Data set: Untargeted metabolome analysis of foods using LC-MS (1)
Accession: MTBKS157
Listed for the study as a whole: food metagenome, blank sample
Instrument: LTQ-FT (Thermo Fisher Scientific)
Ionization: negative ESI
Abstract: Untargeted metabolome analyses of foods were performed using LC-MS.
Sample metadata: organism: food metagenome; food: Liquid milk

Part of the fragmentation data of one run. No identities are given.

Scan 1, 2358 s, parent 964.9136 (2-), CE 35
916.0540 100
907.7586 41
907.1497 36
792.5272 14
916.6959 10
809.4854 10
1022.4647 9
752.5825 7
1137.4650 6
920.3920 6
947.6016 4
835.4310 4
1039.4624 4
841.5453 3

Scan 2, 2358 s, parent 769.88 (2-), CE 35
748.1079 100
726.1204 34
739.1711 7
554.5250 7
733.1484 6
755.1234 6
717.0491 4

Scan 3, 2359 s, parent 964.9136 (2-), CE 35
916.2045 100
907.4366 58
1022.4682 14
908.0850 13
947.8347 9
809.5589 9
792.6011 6
752.5034 5
1039.2925 5
1023.4224 5
791.8221 5
1137.3674 4
810.4704 3
787.3332 3

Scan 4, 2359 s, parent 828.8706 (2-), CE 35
780.1118 100
771.1402 8
758.9722 7
1005.4864 3
731.0882 3

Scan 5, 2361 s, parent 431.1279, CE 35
315.1558 100
241.0797 70
152.9691 49
251.1183 37
333.2069 4
223.0031 3

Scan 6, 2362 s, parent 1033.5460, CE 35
1003.5735 100
918.5464 70
1015.4865 27
322.3291 16
564.5518 16
779.4865 13
749.5934 11
582.3583 11
450.4238 8
1011.2126 7
710.5531 7
731.4078 5
748.9700 3
467.3202 3

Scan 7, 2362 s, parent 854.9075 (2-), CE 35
837.3746 100
738.1651 79
838.1805 65
729.2582 45
768.6435 45
767.8807 40
811.8417 40
824.2145 26
802.7903 24
1135.4565 22
824.8749 21
834.5018 18
815.2416 18
1476.7194 16

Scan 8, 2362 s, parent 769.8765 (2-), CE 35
748.0677 100
726.2029 47
733.1815 10
739.4535 7
755.3175 6
576.5327 5
625.0601 4
554.6060 3
704.1957 3

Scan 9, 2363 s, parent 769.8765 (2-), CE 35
748.1313 100
725.9276 21
726.6057 10
739.1017 10
749.0610 9
755.1589 7
733.2191 6
554.6263 6
678.6547 4
711.3560 4
704.0460 3

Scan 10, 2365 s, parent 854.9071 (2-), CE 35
837.4255 100
738.0270 43
768.1148 34
838.0463 31
811.4981 26
824.2435 21
802.8276 21
729.3454 19
758.9088 14
1135.6943 13
794.0580 11
647.0700 10
1476.5420 10
812.1135 9

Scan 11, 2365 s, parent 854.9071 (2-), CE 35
838.1285 100
837.4011 88
738.0182 52
811.7021 51
768.1604 45
824.2455 31
729.5535 24
640.5839 19
802.7806 18
803.3885 18
834.1990 17
1135.6252 16
840.3306 14
1136.6757 14

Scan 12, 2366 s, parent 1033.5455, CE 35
1003.6765 100
918.4847 54
749.4952 19
1015.6376 16
582.4869 15
564.7975 10
732.4472 7
779.4959 6
426.2620 6
595.5546 6
450.2698 5
1016.6169 5
761.3270 5
989.6201 5

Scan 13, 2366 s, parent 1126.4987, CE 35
1108.4559 100
979.5298 16
1090.4832 10
737.4517 10
866.5419 9

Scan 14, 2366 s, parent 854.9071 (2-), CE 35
837.4042 100
838.1467 76
768.1655 45
737.9922 44
811.7416 39
738.8015 35
824.2841 35
729.5556 23
803.3365 21
846.6982 20
812.7435 19
1476.7540 16
1135.6187 14
834.1126 13

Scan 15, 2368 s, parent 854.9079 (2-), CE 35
837.5299 100
738.1998 57
768.1167 32
811.6812 28
729.4670 26
824.2243 24
1135.6094 20
794.2756 15
802.8436 15
803.5352 14
758.9891 12
815.5763 10
828.6765 10
647.0312 10

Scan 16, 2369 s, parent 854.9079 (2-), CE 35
837.5590 100
768.1534 38
738.1590 27
811.7264 16
838.5645 14
739.0228 14
640.7856 13
1135.7076 13
803.0036 12
802.3563 12
729.1082 12
834.0242 11
824.3902 10
647.1601 10

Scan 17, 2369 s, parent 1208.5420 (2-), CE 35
1159.8171 100
1150.9998 17
1022.4290 10
1296.7214 9
1151.6455 8
1279.6703 6
1039.5420 5
752.4137 3

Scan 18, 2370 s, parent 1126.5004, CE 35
1108.6143 100
997.6207 12
979.5613 8
737.2711 7
866.4244 6
1090.3428 4
608.6219 4

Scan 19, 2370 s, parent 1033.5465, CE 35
1003.6952 100
918.5820 57
749.4838 31
1015.6285 21
582.4955 10
450.3892 9
564.5903 9
888.4089 8
949.8944 8
900.5190 6
322.2001 6
1017.9268 6
1016.7896 5
732.3090 5

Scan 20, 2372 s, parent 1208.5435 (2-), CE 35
1159.7974 100
1151.0074 18
1022.4360 9
1151.6523 7
1296.6458 7
1279.6639 6
1039.3796 5
752.5187 4

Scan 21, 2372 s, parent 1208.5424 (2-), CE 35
1159.6232 100
1150.9873 24
1296.7832 9
1022.5371 9
1279.6595 8
1039.5602 5
752.4938 4
1437.7528 3

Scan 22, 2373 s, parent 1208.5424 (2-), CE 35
1160.2042 100
1159.5759 44
1151.0667 21
1151.6924 15
1022.4395 11
1296.6733 9
1279.6389 7
1297.8180 6
1039.4924 6
752.4414 5
1280.7556 4
1023.5044 4
1142.4382 3

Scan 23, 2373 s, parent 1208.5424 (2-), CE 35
1160.1094 100
1160.7448 77
1151.5260 32
1152.2354 14
1022.4899 9
1297.7412 8
1023.5474 7
1280.7163 6
1296.6821 6
1279.7426 5
1040.5385 4
752.4334 4
1039.5208 4

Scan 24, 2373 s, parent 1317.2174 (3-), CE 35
1284.7550 100
1270.0593 82
1296.8409 74
1279.2871 37
1264.2793 37
1302.7737 35
1278.6421 28
1273.3123 23
1288.1649 20
1291.2671 19
1011.6018 15
1285.4547 14
1887.4963 12
1255.9758 11

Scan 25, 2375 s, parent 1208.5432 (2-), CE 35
1159.7958 100
1150.9456 18
1296.6814 8
1022.4624 8
1151.6180 8
1279.6620 5
1039.5297 4
1297.7220 3
1982.5985 3

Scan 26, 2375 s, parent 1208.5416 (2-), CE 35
1159.6082 100
1150.9684 28
1022.5769 11
1296.7679 11
1279.5764 7
752.4022 5
1039.5342 4

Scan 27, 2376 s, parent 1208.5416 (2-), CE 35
1159.9763 100
1160.6705 31
1151.8837 24
1151.0289 16
1022.4851 10
1297.6860 8
1296.7368 7
1279.6450 5
1023.5278 5
752.5979 3
1159.2993 3
1137.4912 3

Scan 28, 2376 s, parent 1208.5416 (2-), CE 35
1160.1221 100
1160.7249 72
1151.5038 30
1152.1619 14
1297.7351 9
1022.5697 8
1023.5048 6
1280.7172 6
1296.6625 5
752.4459 5
1279.7075 4
1039.4491 3
1040.4775 3

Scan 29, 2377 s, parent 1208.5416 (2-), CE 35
1160.8450 100
1151.9836 18
1152.8265 8
1023.5176 5
1297.7700 4
1022.4661 3
1298.7537 3

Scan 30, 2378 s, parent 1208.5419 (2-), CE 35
1159.5996 100
1150.8840 29
1296.8162 13
1022.3931 10
1279.7404 9
1039.5791 5
752.3833 4

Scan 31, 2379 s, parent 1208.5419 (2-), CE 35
1159.8901 100
1151.0459 15
1151.7708 14
1160.7085 12
1022.5204 8
1296.7117 7
1279.7019 4
1297.7466 4
752.4405 4
1023.5010 3
1039.6002 3

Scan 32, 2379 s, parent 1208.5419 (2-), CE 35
1160.1398 100
1160.8096 70
1151.5480 31
1152.3105 9
1023.4792 9
1297.6897 9
1022.4586 7
1296.6174 6
1280.6815 5
1039.5540 5
752.4152 4
1279.7150 4
1040.5519 4
1137.3582 3

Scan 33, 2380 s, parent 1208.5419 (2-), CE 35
1161.2355 100
1160.5703 71
1151.9452 22
1152.7235 17
1023.6075 7
1039.4487 6
1024.5652 6
1298.7557 5
1297.7574 5
1281.7922 5
1040.5366 4
1280.6555 4
1296.7961 4
1022.4946 3

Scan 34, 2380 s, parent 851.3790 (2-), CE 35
829.6989 100
820.7349 22
836.7213 16
807.5512 16
819.6326 14
797.6392 12
805.8271 10
827.6095 9
814.5565 7
830.6056 6
808.4741 6
834.1163 6
821.6492 6
775.5945 5

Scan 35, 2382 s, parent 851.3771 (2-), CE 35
829.6572 100
819.7378 27
797.6964 19
807.4664 16
820.7325 14
836.6765 14
814.5406 13
805.7560 10
827.6306 9
833.9000 6
808.1232 5
776.1110 4
783.9207 4
775.3996 3

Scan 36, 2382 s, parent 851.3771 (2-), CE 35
829.6816 100
807.7049 18
797.7194 17
820.3395 17
821.1599 12
827.6137 12
819.3754 12
830.5232 10
836.6547 9
805.6326 7
814.7396 6
775.7371 5
833.7962 4
798.5035 4

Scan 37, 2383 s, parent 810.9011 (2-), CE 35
793.6262 100
723.9715 31
468.3594 21
1135.6375 20
790.1818 17
724.5718 16
1206.5109 10
715.1556 10
784.7228 9
1077.6267 8
780.9281 8
1118.5310 7
802.3305 6
1136.6530 5

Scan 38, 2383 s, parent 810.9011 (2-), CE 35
793.4591 100
794.1035 95
724.2057 74
468.3479 35
1135.6428 28
790.2014 25
802.7563 22
802.1345 18
1136.6478 14
1077.5116 12
1206.6134 11
780.3270 10
1118.5825 10
715.5555 10

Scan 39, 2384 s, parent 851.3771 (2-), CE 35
829.7112 100
820.7135 26
830.5894 24
819.6550 18
807.7369 16
797.6807 15
836.6754 12
821.7885 9
827.6531 9
814.7565 7
808.6737 7
805.6702 6
833.8143 6
798.4916 5

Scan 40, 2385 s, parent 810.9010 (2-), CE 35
793.5878 100
724.1779 45
1135.5752 19
468.3730 16
789.9608 12
715.1630 10
1077.5977 8
603.0965 8
1118.5840 7
1136.6783 6
802.3369 6
785.2452 6
781.2805 5
1206.6484 5

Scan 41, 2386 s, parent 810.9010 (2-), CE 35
793.7484 100
724.2059 57
1135.5803 27
468.3726 22
802.4097 20
794.5942 17
790.0406 11
603.0721 10
784.7713 9
1136.6947 9
790.6712 8
469.4374 7
640.5594 7
737.9424 7

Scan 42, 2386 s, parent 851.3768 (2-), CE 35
829.6226 100
820.6778 19
819.6765 17
807.4460 16
797.3978 13
836.5009 12
814.7662 10
808.1005 8
805.7746 8
798.0672 8
827.4459 6
643.5678 5
828.1349 4
821.5468 4

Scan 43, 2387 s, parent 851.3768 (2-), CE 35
829.7169 100
820.7403 24
807.7164 21
797.6895 18
819.7297 17
836.6790 12
830.5160 11
827.6662 11
814.7724 9
775.7390 8
805.3438 6
798.5356 5
833.7912 5
821.5390 3

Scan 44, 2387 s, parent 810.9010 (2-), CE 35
793.7535 100
724.2363 40
802.3657 32
794.6112 21
468.3553 20
1135.6345 18
790.3153 15
1136.6289 10
724.9840 10
715.2981 9
603.1044 8
803.1168 7
780.7136 7
738.1613 6

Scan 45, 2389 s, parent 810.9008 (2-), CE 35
793.5910 100
724.1371 54
1135.6133 22
468.3148 22
789.9995 11
738.1238 10
715.1541 8
1077.5615 8
1206.5718 8
1136.6624 7
603.1078 7
802.2602 7
1118.5511 6
780.6691 5

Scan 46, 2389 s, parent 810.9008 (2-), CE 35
793.6479 100
724.2472 52
1135.6426 20
468.2902 20
790.2656 19
802.3559 15
794.6224 14
738.2541 12
715.1552 9
1136.6472 9
603.0908 8
784.6573 8
780.6815 7
1077.5739 6

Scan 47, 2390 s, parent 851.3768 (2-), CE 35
829.6215 100
797.6240 17
807.5023 15
821.0656 14
820.2995 14
819.4976 13
827.6248 9
836.4217 8
805.6740 8
814.4285 7
775.6822 5
808.1202 4
798.6763 4
833.7343 4

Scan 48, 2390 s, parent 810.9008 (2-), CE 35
794.1791 100
793.3852 64
802.4867 54
724.6429 39
724.0038 32
468.3480 25
790.2966 23
1135.6016 20
1136.6458 13
603.0596 9
746.9656 8
780.7639 8
1206.5210 7
1077.6605 7

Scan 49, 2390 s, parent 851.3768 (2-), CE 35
829.7132 100
830.6259 22
797.7432 21
819.7573 20
820.7606 17
808.2361 13
807.4095 11
837.1334 10
836.4824 10
827.7065 9
814.7208 9
806.1359 7
821.6512 7
798.7281 7

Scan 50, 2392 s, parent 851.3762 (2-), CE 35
829.6721 100
830.5621 23
797.7291 21
807.7015 12
819.4771 12
820.3264 11
837.0886 11
827.6926 9
805.6755 9
820.9521 9
836.4744 7
821.7209 6
815.1316 5
808.6155 5

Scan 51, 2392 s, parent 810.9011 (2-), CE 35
793.7907 100
724.2604 52
794.6581 34
802.3665 33
725.0399 19
1135.6677 17
790.2833 16
468.3491 16
747.2534 12
1136.5981 11
803.1611 11
737.9642 10
715.2011 10
603.2527 9

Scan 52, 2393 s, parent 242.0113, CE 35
161.9827 100

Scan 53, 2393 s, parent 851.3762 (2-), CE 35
830.1153 100
821.2321 18
808.0635 16
820.1368 14
837.1562 13
828.1178 12
797.9432 12
831.0869 11
815.1810 10
798.6918 6
805.8279 5
776.1325 4
834.6364 4
822.1774 4

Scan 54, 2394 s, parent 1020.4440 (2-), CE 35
971.7617 100
1150.4943 19
962.8787 18
792.5676 14
963.5593 9
880.5220 9
1151.6372 7
775.3521 5
793.4734 5
972.7502 3
859.5656 3
1062.4501 3
1167.7239 3
850.9087 3

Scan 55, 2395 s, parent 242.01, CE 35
161.9929 100

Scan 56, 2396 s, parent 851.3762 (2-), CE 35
830.1298 100
820.2032 19
821.2557 18
798.0494 14
837.0981 12
828.1701 11
831.1072 11
807.9551 10
806.1562 9
815.0922 8
808.6663 6
834.1531 4
835.0993 3
812.3122 3

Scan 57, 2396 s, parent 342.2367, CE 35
115.9444 100
225.1922 65
298.3244 51
314.0156 7
324.3130 6
262.0826 5

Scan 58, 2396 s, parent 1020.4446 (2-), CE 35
971.5782 100
792.4318 19
1150.7327 18
962.7839 12
1062.4417 8
1132.5670 6
859.5579 4
880.5126 4
963.6943 4

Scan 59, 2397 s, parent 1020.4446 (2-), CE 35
971.8645 100
1150.5419 19
792.4535 16
962.8505 12
793.3838 10
963.5282 10
775.5402 10
1151.6342 10
1062.4164 8
859.5631 6
880.4342 5
933.4384 4
1132.5251 3
1167.6240 3

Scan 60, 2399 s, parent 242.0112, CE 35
161.9782 100
